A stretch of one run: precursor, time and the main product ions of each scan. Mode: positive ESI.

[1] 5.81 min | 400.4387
# M/Z, intensity
135.082, 34
135.117, 29
246.904, 27
251.897, 35
259.168, 30
268.257, 28
270.795, 32
281.249, 100
282.273, 37
294.718, 34
307.761, 28
315.732, 27
316.287, 28
358.116, 34
359.043, 27
378.200, 31
381.220, 29
391.202, 32

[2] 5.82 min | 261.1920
# M/Z, intensity
146.114, 45
233.184, 61
245.914, 100
259.059, 86
259.082, 94
259.107, 73
259.161, 88
259.283, 80

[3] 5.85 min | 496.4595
# M/Z, intensity
90.975, 75
147.128, 94
186.085, 100
275.259, 75
277.181, 86
304.030, 96
313.283, 90
331.219, 98
331.298, 73
338.852, 75
344.228, 82
399.419, 78
410.288, 75
450.951, 75
457.226, 82
468.393, 71
493.291, 86
494.286, 98

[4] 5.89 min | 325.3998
# M/Z, intensity
97.083, 62
98.978, 43
137.132, 49
141.072, 63
142.931, 43
149.129, 46
205.205, 55
233.863, 70
234.920, 43
248.150, 54
261.036, 59
267.296, 54
281.290, 100
285.274, 58
286.278, 50
291.706, 45
303.285, 49
310.311, 51

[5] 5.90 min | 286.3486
# M/Z, intensity
115.965, 66
140.996, 53
154.935, 66
204.999, 54
221.116, 68
233.087, 78
239.144, 54
241.049, 83
241.071, 54
243.130, 66
246.857, 46
256.096, 64
265.215, 100
267.267, 76

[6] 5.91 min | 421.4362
# M/Z, intensity
90.977, 83
129.988, 83
198.974, 63
251.964, 57
265.283, 70
296.286, 62
314.326, 59
319.153, 70
320.295, 65
326.154, 54
332.956, 68
335.112, 100
363.271, 56
373.194, 57
417.368, 65
418.258, 70
419.211, 57
419.260, 60

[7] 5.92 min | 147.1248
# M/Z, intensity
103.955, 61
105.953, 35
111.093, 100
120.110, 72
121.963, 61
123.966, 54
128.951, 61
129.111, 91
131.964, 60
132.970, 37
133.073, 86
133.107, 81
133.958, 60
144.982, 74

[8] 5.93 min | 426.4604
# M/Z, intensity
190.866, 30
207.036, 24
234.161, 30
262.968, 31
266.250, 38
276.922, 31
307.267, 100
342.065, 32
345.007, 31
345.192, 41
357.123, 33
367.981, 24
371.159, 36
382.682, 45
383.983, 51
402.718, 40
410.433, 35
423.721, 44

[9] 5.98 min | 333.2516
# M/Z, intensity
154.935, 22
157.120, 20
182.114, 29
198.766, 15
203.147, 22
211.147, 25
229.140, 8
248.919, 26
253.213, 100
253.853, 19
254.221, 25
255.211, 22
258.915, 12
289.177, 20
293.940, 27
313.199, 12
331.194, 23

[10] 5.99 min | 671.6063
# M/Z, intensity
177.109, 59
182.053, 61
253.225, 51
270.150, 54
288.933, 65
299.158, 59
347.206, 69
355.148, 51
383.247, 73
388.708, 80
445.269, 64
465.285, 53
483.827, 81
557.339, 100
569.348, 53
603.116, 66
633.426, 68
638.575, 76

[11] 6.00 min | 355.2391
# M/Z, intensity
95.087, 41
109.102, 43
142.102, 49
142.939, 100
142.999, 34
185.026, 38
229.038, 39
292.148, 49
295.183, 37
295.272, 47
299.131, 36
308.218, 35
313.182, 60
314.196, 37
338.332, 37
340.135, 38
350.845, 38
353.216, 38

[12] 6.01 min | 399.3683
# M/Z, intensity
159.119, 39
177.144, 37
194.781, 22
203.184, 33
273.095, 24
285.168, 26
292.189, 44
296.292, 100
297.299, 27
316.195, 26
336.907, 18
337.132, 48
356.153, 88
357.144, 38
357.349, 21
358.674, 51
380.323, 37
388.661, 40

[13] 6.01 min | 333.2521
# M/Z, intensity
82.065, 20
126.979, 18
145.099, 19
147.051, 15
163.109, 25
201.031, 21
232.016, 25
252.153, 16
253.212, 100
254.211, 20
274.966, 23
275.187, 23
290.159, 21
298.371, 26
315.160, 23
316.231, 17
331.102, 18
331.175, 14

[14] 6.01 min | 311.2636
# M/Z, intensity
221.033, 100
225.101, 43
245.126, 78
245.194, 67
249.013, 66
267.156, 81
271.162, 57
276.052, 64
283.846, 86
286.769, 55
292.342, 66
305.020, 10
309.127, 45
309.208, 52

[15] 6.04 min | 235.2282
# M/Z, intensity
96.934, 44
153.061, 63
172.969, 59
193.113, 100
194.059, 78
217.195, 55
235.228, 10

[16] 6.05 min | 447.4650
# M/Z, intensity
100.093, 39
116.948, 27
214.101, 34
225.152, 31
234.929, 31
243.030, 33
364.292, 34
372.837, 31
377.221, 29
405.951, 27
408.186, 37
411.155, 39
426.138, 30
428.188, 29
444.388, 32
445.248, 29
445.316, 100
445.865, 33

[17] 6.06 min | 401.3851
# M/Z, intensity
106.078, 59
203.067, 47
247.023, 49
251.907, 44
267.163, 56
281.133, 68
283.259, 100
284.268, 84
296.292, 50
297.305, 82
299.069, 68
308.173, 69
311.216, 40
326.938, 44
327.230, 71
399.268, 43
399.344, 57
399.447, 49

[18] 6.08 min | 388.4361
# M/Z, intensity
114.089, 68
128.843, 78
132.102, 68
133.103, 77
140.046, 83
212.059, 68
243.192, 67
269.255, 73
270.101, 100
284.278, 78
322.246, 93
349.193, 68
359.244, 83
370.853, 80
380.199, 78
386.268, 67
386.323, 68
386.385, 80

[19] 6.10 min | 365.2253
# M/Z, intensity
81.924, 58
83.023, 64
155.010, 63
174.135, 84
225.014, 41
259.168, 23
273.000, 56
290.037, 58
299.154, 100
316.900, 69
325.174, 34
345.226, 70
348.985, 88
363.218, 75

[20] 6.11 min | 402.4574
# M/Z, intensity
143.071, 24
229.146, 27
239.230, 19
248.207, 23
261.145, 18
270.232, 20
279.162, 21
281.274, 20
282.276, 19
283.263, 100
283.842, 21
319.231, 18
324.263, 18
330.199, 21
341.995, 22
356.699, 17
397.152, 22
400.375, 28

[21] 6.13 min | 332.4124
# M/Z, intensity
104.076, 47
119.087, 100
121.158, 45
134.996, 45
137.136, 40
190.061, 55
212.242, 64
249.010, 42
276.201, 55
289.152, 38
290.156, 56
298.863, 70
313.163, 74
313.273, 59
330.336, 55

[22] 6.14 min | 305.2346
# M/Z, intensity
121.031, 100
122.925, 58
134.092, 87
140.053, 91
213.252, 51
239.119, 11
259.187, 71
276.142, 13
303.101, 62
303.167, 64
303.192, 62

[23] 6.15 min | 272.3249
# M/Z, intensity
86.881, 61
95.093, 41
117.936, 53
126.008, 40
128.953, 33
144.077, 46
149.898, 48
151.145, 41
158.959, 39
160.135, 58
197.168, 60
203.099, 44
229.086, 62
240.812, 42
254.241, 52
255.231, 100

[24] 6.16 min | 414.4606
# M/Z, intensity
152.002, 45
157.128, 42
163.125, 36
216.132, 44
219.934, 35
271.982, 35
282.062, 33
295.257, 100
310.206, 41
311.318, 70
354.197, 38
361.779, 42
372.194, 33
389.199, 34
395.342, 36
397.307, 41
411.128, 44
412.739, 47

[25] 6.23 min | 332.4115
# M/Z, intensity
103.063, 45
117.069, 71
118.072, 67
119.085, 100
129.114, 62
179.165, 53
199.789, 47
212.239, 61
231.017, 55
241.272, 71
254.871, 51
273.141, 66
284.070, 55
290.169, 74
291.197, 67
311.946, 72
312.327, 54
330.336, 55

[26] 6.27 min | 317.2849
# M/Z, intensity
213.993, 57
220.906, 47
225.020, 56
233.027, 27
275.154, 42
286.059, 69
300.854, 7
305.935, 52
312.868, 31
315.114, 65
315.142, 43
315.181, 44
315.229, 100
317.290, 32

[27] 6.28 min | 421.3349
# M/Z, intensity
105.068, 28
206.161, 45
261.048, 42
289.214, 48
292.278, 29
320.327, 34
337.897, 38
341.267, 100
341.322, 38
342.265, 43
343.273, 70
354.983, 42
383.173, 32
383.200, 32
402.299, 33
419.113, 29
419.188, 39
419.271, 49

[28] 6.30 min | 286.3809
# M/Z, intensity
123.113, 92
162.013, 60
174.033, 60
210.013, 72
224.964, 80
235.921, 100
237.216, 50
240.222, 74
284.292, 58

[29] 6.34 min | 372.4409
# M/Z, intensity
95.002, 17
149.827, 13
158.007, 17
221.157, 15
221.258, 18
267.273, 15
274.840, 13
283.262, 100
287.974, 17
292.945, 15
307.339, 18
312.386, 15
319.288, 14
330.014, 14
338.951, 16
355.283, 15
367.138, 20
370.194, 15

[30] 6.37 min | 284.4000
# M/Z, intensity
97.100, 92
111.058, 79
121.013, 62
187.167, 65
203.084, 81
205.179, 71
211.995, 67
231.214, 100
237.179, 71
246.892, 65
251.165, 63
268.299, 52

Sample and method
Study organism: Homo sapiens
Instrument: maXis
Title: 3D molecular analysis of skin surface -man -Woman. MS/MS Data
